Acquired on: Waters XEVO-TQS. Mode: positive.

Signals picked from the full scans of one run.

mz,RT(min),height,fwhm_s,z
199.255,3.45,3.3e6,108,-
88.405,3.45,2.5e6,69,-
117.671,3.45,2.4e6,29,-
220.899,3.45,2.4e6,24,-
138.869,3.45,2.2e6,14,-
235.435,3.45,2.2e6,37,-
234.987,3.45,2.0e6,14,-
282.819,3.45,1.8e6,14,-
69.128,3.48,3.4e6,143,-
151.100,3.48,3.2e6,37,-
216.801,3.48,3.0e6,33,-
113.189,3.48,3.0e6,29,-
129.263,3.48,2.5e6,71,-
193.684,3.48,2.4e6,53,-
179.212,3.48,2.0e6,12,-
217.377,3.48,1.9e6,12,-
179.276,3.52,2.8e6,24,-
235.563,3.52,2.5e6,37,-
219.298,3.52,2.5e6,31,-
111.203,3.55,6.2e6,39,-
112.997,3.55,5.6e6,22,-
112.036,3.55,5.3e6,16,-
111.908,3.55,4.9e6,31,-
113.061,3.55,3.6e6,131,-
111.780,3.55,3.3e6,20,-
112.868,3.55,3.0e6,31,-
134.130,3.55,2.8e6,49,-
293.512,3.55,2.8e6,18,-
178.828,3.55,2.5e6,92,-
112.740,3.55,2.5e6,20,-
194.389,3.55,2.3e6,35,-
111.267,3.59,5.5e6,24,-
111.331,3.59,4.8e6,20,-
157.952,3.59,3.3e6,37,-
111.844,3.59,2.7e6,24,-
235.115,3.59,2.5e6,53,-
235.371,3.59,2.4e6,24,-
111.652,3.59,2.3e6,24,-
113.637,3.59,2.3e6,33,-
130.223,3.59,2.1e6,43,-
